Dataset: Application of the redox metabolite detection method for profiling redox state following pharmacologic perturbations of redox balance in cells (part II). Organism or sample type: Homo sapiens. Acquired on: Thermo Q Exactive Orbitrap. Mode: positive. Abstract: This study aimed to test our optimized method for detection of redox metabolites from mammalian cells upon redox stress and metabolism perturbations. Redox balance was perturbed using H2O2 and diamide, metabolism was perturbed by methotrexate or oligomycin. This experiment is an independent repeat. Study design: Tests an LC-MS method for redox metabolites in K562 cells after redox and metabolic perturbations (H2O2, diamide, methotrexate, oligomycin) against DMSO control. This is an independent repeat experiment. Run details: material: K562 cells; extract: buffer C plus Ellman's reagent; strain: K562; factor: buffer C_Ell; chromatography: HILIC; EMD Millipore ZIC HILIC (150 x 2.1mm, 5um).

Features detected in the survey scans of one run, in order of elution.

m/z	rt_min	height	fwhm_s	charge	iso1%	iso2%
549.342	1.71	1.1e6	11	-	-	-
764.523	1.71	1.1e6	13	-	-	-
81.506	1.71	9.2e5	15	-	-	-
81.504	1.71	8.3e5	15	-	-	-
78.504	1.71	7.2e5	15	-	-	-
864.544	1.71	6.9e5	8	-	-	-
84.730	1.71	5.9e5	13	-	-	-
78.502	1.71	5.7e5	13	-	-	-
692.520	1.75	1.1e6	17	-	-	-
811.665	1.75	1.1e6	15	-	-	-
754.536	1.75	9.5e5	15	-	-	-
87.511	1.75	9.2e5	17	-	-	-
800.614	1.75	8.8e5	19	-	-	-
87.509	1.75	8.7e5	17	-	-	-
761.656	1.75	5.8e5	13	-	-	-
474.008	1.79	1.2e6	8	-	-	-
813.681	1.79	8.0e5	19	-	-	-
689.557	1.79	7.0e5	13	-	-	-
425.010	1.79	6.0e5	8	-	-	-
879.599	1.79	5.5e5	15	-	-	-
785.649	1.79	5.4e5	23	-	-	-
729.589	1.79	4.9e5	13	-	-	-
730.570	1.79	4.5e5	8	-	-	-
459.993	1.82	5.9e5	11	-	-	-
731.603	1.82	5.9e5	21	-	-	-
502.040	1.82	5.2e5	8	-	-	-
316.320	1.82	4.6e5	8	-	-	-
78.174	1.82	4.1e5	15	-	-	-
81.618	1.82	2.4e5	8	-	-	-
702.563	1.86	1.0e6	15	-	-	-
345.274	1.86	9.7e5	8	-	-	-
426.357	1.86	7.1e5	17	-	-	-
482.323	1.86	6.2e5	15	-	-	-
339.263	1.86	5.6e5	11	-	-	-
549.977	1.86	5.0e5	9	-	-	-
384.295	1.86	4.5e5	8	-	-	-
749.527	1.86	4.2e5	9	-	-	-
814.685	1.86	4.2e5	23	-	-	-
553.326	1.86	4.2e5	8	-	-	-
568.338	1.86	3.7e5	11	-	-	-
400.341	1.89	9.9e5	15	-	-	-
367.131	1.89	8.4e5	11	-	-	-
102.128	1.89	6.4e5	75	-	-	-
163.075	1.89	6.1e5	11	-	-	-
284.196	1.89	5.5e5	13	-	-	-
438.297	1.89	4.6e5	11	-	-	-
510.354	1.89	4.1e5	13	-	-	-
138.102	1.89	3.8e5	65	-	-	-
209.153	1.89	3.8e5	9	-	-	-
249.184	1.89	3.4e5	11	-	-	-
199.180	1.89	3.0e5	9	-	-	-
464.282	1.89	2.9e5	8	-	-	-
356.279	1.89	2.9e5	131	-	-	-
288.289	1.93	1.1e6	19	-	-	-
236.149	1.93	1.0e6	8	-	-	-
157.133	1.93	8.9e5	82	-	-	-
494.323	1.93	8.5e5	17	-	-	-
228.195	1.93	8.0e5	21	-	-	-
643.224	1.93	6.9e5	17	-	-	-
308.206	1.93	1.6e5	9	-	-	-
113.107	1.96	1.0e6	77	-	-	-
371.326	1.96	6.0e5	15	-	-	-
564.358	1.96	5.2e5	11	-	-	-
669.203	2.00	1.0e6	15	1	30	-
91.052	2.00	9.2e5	11	-	-	-
520.333	2.00	7.8e5	13	-	-	-
809.588	2.00	7.7e5	17	-	-	-
393.158	2.00	6.6e5	6	-	-	-
372.310	2.00	6.2e5	17	-	-	-
120.081	2.00	5.2e5	8	-	-	-
83.775	2.00	5.1e5	8	-	-	-
95.040	2.00	4.7e5	11	-	-	-
144.138	2.00	4.5e5	8	-	-	-
177.068	2.00	4.4e5	8	-	-	-
111.092	2.00	4.3e5	21	-	-	-
274.273	2.00	3.6e5	17	-	-	-
301.292	2.00	3.2e5	11	-	-	-
142.032	2.03	1.2e6	11	-	-	-
476.306	2.03	1.0e6	13	-	-	-
532.084	2.03	1.0e6	11	-	-	-
438.169	2.03	8.6e5	8	-	-	-
494.141	2.03	7.6e5	11	-	-	-
347.036	2.03	5.6e5	9	-	-	-
220.133	2.03	5.2e5	11	-	-	-
468.307	2.03	4.7e5	15	-	-	-
767.575	2.03	4.1e5	6	-	-	-
282.278	2.03	3.5e5	17	-	-	-
300.289	2.07	1.1e6	21	-	-	-
226.180	2.07	1.0e6	9	-	-	-
244.190	2.07	9.2e5	9	-	-	-
686.229	2.07	5.3e5	11	-	-	-
643.818	2.07	5.2e5	9	-	-	-
432.310	2.07	4.9e5	11	-	-	-
450.320	2.07	4.0e5	11	-	-	-
778.579	2.07	3.6e5	15	-	-	-
271.165	2.07	3.1e5	8	-	-	-
92.952	2.07	1.2e5	11	-	-	-
308.169	2.09	3.2e5	7	-	-	-
185.165	2.10	4.9e5	105	-	-	-
414.299	2.10	4.4e5	11	-	-	-
